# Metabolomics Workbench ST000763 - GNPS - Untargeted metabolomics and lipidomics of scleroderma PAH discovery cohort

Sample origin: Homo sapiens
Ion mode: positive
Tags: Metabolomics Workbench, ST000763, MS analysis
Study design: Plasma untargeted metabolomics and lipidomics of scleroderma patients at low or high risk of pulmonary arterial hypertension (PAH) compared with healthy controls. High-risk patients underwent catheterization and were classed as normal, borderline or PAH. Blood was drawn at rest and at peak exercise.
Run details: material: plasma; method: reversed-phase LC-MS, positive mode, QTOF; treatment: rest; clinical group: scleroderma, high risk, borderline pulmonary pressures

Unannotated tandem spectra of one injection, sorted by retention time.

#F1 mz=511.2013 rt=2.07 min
+++ > 30 %	184.0726	455.1337	493.3464	511.1983
++ 10–30 %	104.1074	185.0748
+ ≤ 10 %	105.1103	124.9985	258.1053

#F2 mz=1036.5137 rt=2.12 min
+++ > 30 %	531.2742	548.3003	1036.5105
+ ≤ 10 %	119.0855	307.1165	397.2018	411.1814

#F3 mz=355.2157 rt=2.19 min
+++ > 30 %	295.1950
++ 10–30 %	355.2153
+ ≤ 10 %	313.2050

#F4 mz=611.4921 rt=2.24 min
+++ > 30 %	295.1952	551.4340
++ 10–30 %	594.4818
+ ≤ 10 %	279.2338	280.2326	355.2144	524.3707	558.4569	576.4694	611.4871

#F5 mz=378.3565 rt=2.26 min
+++ > 30 %	279.0935	378.3578
++ 10–30 %	100.1131
+ ≤ 10 %	107.0704	151.0949	201.0458	256.9595	257.9674	277.1479	279.1409	279.1809	295.2148	296.1991	333.2904

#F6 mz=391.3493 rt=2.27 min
+++ > 30 %	149.0231	391.3535
++ 10–30 %	59.0631	167.0341	279.1562
+ ≤ 10 %	71.0855	121.0321	261.1446	262.1459	308.1753	321.2744	331.1394	373.2737

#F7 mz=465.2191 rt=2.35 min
+++ > 30 %	220.1264	235.1490	331.1442
++ 10–30 %	223.1482	237.1609	361.1994	405.2165	465.2213
+ ≤ 10 %	119.0868	167.0647	197.0644	225.0686	251.1419	404.2164

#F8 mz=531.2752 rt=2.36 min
+++ > 30 %	119.0858	531.2753
++ 10–30 %	472.3121
+ ≤ 10 %	133.0643	235.1474	243.1048	263.1281	279.1232	307.1170	342.3042	397.2016	411.1785	428.2829	471.3027

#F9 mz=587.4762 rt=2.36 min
+++ > 30 %	305.2422	587.4838
+ ≤ 10 %	133.0892	282.2532	372.2283	372.2463	373.2272	374.2419	446.1607	529.3645	552.4634	555.8362	569.4417	570.4885

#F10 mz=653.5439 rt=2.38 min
+++ > 30 %	653.5438
++ 10–30 %	371.2278
+ ≤ 10 %	59.0628	184.0713	186.0819	319.2006	321.2110	524.2776	524.3709	546.3493	580.2415	593.5029	617.4686	636.2949

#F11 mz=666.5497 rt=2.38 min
+++ > 30 %	666.5480
++ 10–30 %	100.1126	184.0741	524.3738
+ ≤ 10 %	322.2167	323.2216	371.2301	487.2922	546.3477	546.3802	562.3114	606.4442	606.4697	608.3854

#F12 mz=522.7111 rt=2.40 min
+++ > 30 %	184.0709	459.2159	460.2297	492.2903	500.8112	504.3646	505.4138
++ 10–30 %	88.1143	100.1154	277.1794	379.0935	459.2272	501.3088	507.3638

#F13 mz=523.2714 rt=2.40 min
+++ > 30 %	403.2144	463.2188	505.4263	523.2750
++ 10–30 %	59.0629	487.4168
+ ≤ 10 %	59.0690	184.0747	321.2165	331.1444	445.4138	463.2732	469.4086	505.3794

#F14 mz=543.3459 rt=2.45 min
+++ > 30 %	543.3461
+ ≤ 10 %	104.1080	240.1030	319.2239	321.2424	341.3089	341.3257	459.2190	483.1888	503.2490	506.2824	506.2926	506.3625	513.8039

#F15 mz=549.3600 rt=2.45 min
+++ > 30 %	532.2767	549.3625
++ 10–30 %	119.0858
+ ≤ 10 %	120.0898	133.0634	134.0656	263.1314	264.1336	307.1208	398.2022	412.1868	489.2825	490.2911

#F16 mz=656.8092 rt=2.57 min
+++ > 30 %	583.2479	637.3035	639.3086
++ 10–30 %	581.2407	656.8117
+ ≤ 10 %	337.0213	525.1790	526.1853	527.1871	582.2474	638.3115	640.3157	648.2960	654.3341

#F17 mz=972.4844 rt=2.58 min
+++ > 30 %	637.3046
++ 10–30 %	581.2429	654.3320	972.4814

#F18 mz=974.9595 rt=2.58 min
+++ > 30 %	637.3046	659.2867	974.9576
++ 10–30 %	581.2399	654.3328
+ ≤ 10 %	638.3063	639.3050	640.3156	656.3320	660.2936	966.4378	966.4667

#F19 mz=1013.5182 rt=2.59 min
+++ > 30 %	637.3047	736.4099	1013.5159
++ 10–30 %	581.2423	654.3310
+ ≤ 10 %	100.1122	638.3063	974.9340

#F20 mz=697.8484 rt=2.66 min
+++ > 30 %	581.2454	637.3030	659.2877
++ 10–30 %	638.3076	697.8475
+ ≤ 10 %	100.1126	525.1743	582.2290	582.2528	660.2984

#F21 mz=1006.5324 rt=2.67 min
+++ > 30 %	369.2983	370.3009	946.5107
+ ≤ 10 %	637.2890	637.3176	654.3448	735.2713	736.2618	736.2830	736.3898	736.4222	737.4158	945.5030	946.3604

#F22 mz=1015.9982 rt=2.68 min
+++ > 30 %	659.2736	659.2944	736.3943	736.4210	1015.9842
++ 10–30 %	736.3698	912.1966	954.0798	954.9912	956.1998	984.8609	984.8808	1016.0074
+ ≤ 10 %	985.2906

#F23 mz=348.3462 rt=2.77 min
+++ > 30 %	331.0045	348.3482
++ 10–30 %	98.9853	100.1106	113.0594	133.0621	176.9888	252.9987	313.2768
+ ≤ 10 %	174.9949	265.1303	265.1642	331.1791	331.2904

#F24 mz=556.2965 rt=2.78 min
+++ > 30 %	539.2567	556.2940
++ 10–30 %	159.0800	483.1945
+ ≤ 10 %	100.1126	107.0514	133.0861	175.0164	231.0771	371.2307

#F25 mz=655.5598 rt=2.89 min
+++ > 30 %	582.2470	638.3082	655.5621
+ ≤ 10 %	59.0628	393.0793	444.3516	525.1714	526.1844	581.2389

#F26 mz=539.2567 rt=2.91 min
+++ > 30 %	539.2557
++ 10–30 %	159.0804	483.1870
+ ≤ 10 %	107.0502	131.0493	131.0836	175.0161	184.0717	185.0777	231.0769	253.1192	479.1956	504.4095	522.4240

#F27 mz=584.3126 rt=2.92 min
+++ > 30 %	539.2520	584.3099
++ 10–30 %	159.0804	351.1970	483.1945
+ ≤ 10 %	100.1134	119.0842	175.0146	219.1724	220.1796	231.0796	371.2273	549.4566	567.4691

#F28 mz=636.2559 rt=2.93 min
+++ > 30 %	636.2533
++ 10–30 %	100.1129	481.1606
+ ≤ 10 %	83.0873	184.0812	211.0257	229.0417	355.2133	383.2416	522.9468	537.2268	554.2634	575.2657	583.4547

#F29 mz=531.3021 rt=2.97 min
+++ > 30 %	119.0861
++ 10–30 %	133.0651	263.1275	397.1995	411.1804
+ ≤ 10 %	135.0804	235.1478	237.1636	243.1015	261.1117	307.1187

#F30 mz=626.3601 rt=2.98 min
+++ > 30 %	433.3694	609.3984	626.3560
++ 10–30 %	88.1150	167.0699	566.1771
+ ≤ 10 %	88.0771	100.1114	506.1883	522.1869	539.2404	566.3216	609.4833	609.5113

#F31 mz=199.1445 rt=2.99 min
+++ > 30 %	98.9752	157.9756	199.1435
++ 10–30 %	74.0987	98.9604	115.0414	139.0895	139.9979	157.0983	158.0137
+ ≤ 10 %	54.9932	138.9677	156.1675	181.0250

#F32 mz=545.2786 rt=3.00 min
+++ > 30 %	229.0019	435.1702	545.2785
++ 10–30 %	183.0419	379.1053
+ ≤ 10 %	165.0300

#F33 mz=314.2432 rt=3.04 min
+++ > 30 %	91.0558	100.1132	149.0233	150.0260
++ 10–30 %	83.0879	92.0567	161.1019	194.9082	206.0839	213.0536	215.1377	279.2319	281.0485	297.1496

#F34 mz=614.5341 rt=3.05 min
+++ > 30 %	281.2478	317.2702	561.4854	579.5018	597.5093	614.5303
++ 10–30 %	245.2303	263.2371	299.2585	554.2667
+ ≤ 10 %	100.1116	279.2331	329.2410	543.4741

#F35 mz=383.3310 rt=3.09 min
+++ > 30 %	323.2259
++ 10–30 %	383.3316
+ ≤ 10 %	341.2374

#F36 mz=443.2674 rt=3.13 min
+++ > 30 %	323.2271	443.2668
++ 10–30 %	309.2112	383.2493
+ ≤ 10 %	341.2398

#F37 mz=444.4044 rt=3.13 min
+++ > 30 %	100.1128	324.2299	444.4031
++ 10–30 %	310.2143	323.2268	384.2514
+ ≤ 10 %	83.0870	309.2115	383.2481	383.2696	384.2820	384.3013

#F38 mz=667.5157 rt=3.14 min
+++ > 30 %	667.5197
++ 10–30 %	309.2107	323.2265	607.4973
+ ≤ 10 %	383.2473	665.4103

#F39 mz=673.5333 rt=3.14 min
+++ > 30 %	329.2432	673.5361
++ 10–30 %	367.2826
+ ≤ 10 %	389.2673	613.5026

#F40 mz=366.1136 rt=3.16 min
+++ > 30 %	223.1088	239.1366	279.0956	281.1507	325.2280	349.3001
++ 10–30 %	88.0739	88.1123	100.1109	181.0626	282.2037	283.1303	324.1509
+ ≤ 10 %	324.1961

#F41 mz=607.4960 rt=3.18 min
+++ > 30 %	323.2254	607.4973
+ ≤ 10 %	341.2314	431.3957	547.2645

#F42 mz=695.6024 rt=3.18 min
+++ > 30 %	351.3083	695.6015
+ ≤ 10 %	350.3070	580.5371

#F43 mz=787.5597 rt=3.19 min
+++ > 30 %	443.2627	787.5669
++ 10–30 %	309.2078	727.5364
+ ≤ 10 %	184.0721	323.2211	383.2484	401.2634	443.3532	635.4971	653.4791	653.5050	667.5214	727.4482

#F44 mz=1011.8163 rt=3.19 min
+++ > 30 %	667.5183	1011.8077
++ 10–30 %	727.5392
+ ≤ 10 %	309.2114	383.2520	635.4921	951.7014	951.7631	951.7986

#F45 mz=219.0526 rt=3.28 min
+++ > 30 %	98.9764	159.0334
++ 10–30 %	158.9973
+ ≤ 10 %	54.9879	145.1042	161.1390	203.1373

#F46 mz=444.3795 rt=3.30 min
+++ > 30 %	59.0637	444.3813
+ ≤ 10 %	83.0887	100.1126	299.1644	323.2241	324.2285	361.2149	381.3711	384.2544	399.2348	399.2496	409.3573	427.3121

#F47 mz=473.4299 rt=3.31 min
+++ > 30 %	59.0630	88.0769	88.1135	353.2404	413.2659	473.4362
++ 10–30 %	390.2101
+ ≤ 10 %	100.1111	100.1178	175.1365	295.1924	374.2205	374.2560	420.3867

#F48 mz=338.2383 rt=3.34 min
+++ > 30 %	100.1139	239.1414
++ 10–30 %	84.0813	197.1352	256.2646	291.2611	296.1642	321.1963
+ ≤ 10 %	81.0719	83.0846	88.0723	255.1497	296.1479	296.9573

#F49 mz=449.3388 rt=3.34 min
+++ > 30 %	59.0637	449.3368
+ ≤ 10 %	100.1112	350.2033	366.1694	367.2831	389.2456	414.3265	414.3373	431.3722	432.3280

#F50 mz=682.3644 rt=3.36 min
+++ > 30 %	637.3416	682.3680
+ ≤ 10 %	59.0630	119.0867	353.1883	525.2294	531.2826	545.2642	581.2817	665.3256	665.3615

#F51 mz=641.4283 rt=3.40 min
+++ > 30 %	219.1732	641.4289
+ ≤ 10 %	100.1138	111.0928	361.2120	582.3870

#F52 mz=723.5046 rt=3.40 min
+++ > 30 %	723.5015
++ 10–30 %	100.1120
+ ≤ 10 %	59.0616	663.2065

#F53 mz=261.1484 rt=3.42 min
+++ > 30 %	98.9757	99.9788
++ 10–30 %	140.0018	140.9977	159.0331	159.9998	160.0365	201.0637	243.1321
+ ≤ 10 %	160.0497	200.0231	220.0568	220.0892	261.1496

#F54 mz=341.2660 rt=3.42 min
+++ > 30 %	88.1125	99.0103	100.1142	117.0194	152.0621	165.0680	228.0911	229.0384	229.1465
++ 10–30 %	167.0828	198.1178	242.1462	242.1637	267.2793

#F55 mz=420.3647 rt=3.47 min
+++ > 30 %	313.0030	385.3340	403.3429
++ 10–30 %	129.0190	321.1924	325.0388	337.1861	343.0468	403.2238
+ ≤ 10 %	139.0047	273.0941	329.1549	403.1445	403.3065

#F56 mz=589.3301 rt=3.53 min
+++ > 30 %	589.3273
++ 10–30 %	59.0620
+ ≤ 10 %	100.1175	101.1121	119.0876	199.1439	529.2336	529.3072	529.3943	531.2079	571.0876	572.3666	587.4717

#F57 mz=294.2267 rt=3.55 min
+++ > 30 %	100.1121	161.0957	203.1064	221.1171	277.1837
++ 10–30 %	127.0885	131.9561	157.0484	174.0074	211.1270	252.1701	277.1692
+ ≤ 10 %	235.1679	238.1452

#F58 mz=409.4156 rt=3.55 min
+++ > 30 %	100.1127	149.0228	150.0266	392.2880	409.4153
+ ≤ 10 %	57.0728	71.0871	83.0869	167.0348	168.0354	279.1635	280.1579	310.3122

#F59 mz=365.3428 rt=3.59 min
+++ > 30 %	109.1016	222.1273	282.1504	323.1770
++ 10–30 %	67.0584	84.0828	138.0244	264.1217	264.1400	264.1688	282.1804	304.9706	323.1985	347.3243

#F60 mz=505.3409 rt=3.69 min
+++ > 30 %	505.3404
++ 10–30 %	59.0633
+ ≤ 10 %	59.0722	100.1114	102.1342	133.0616	187.1368	221.1395	259.1670	321.1560	362.2140	429.3654	446.3745	447.3895
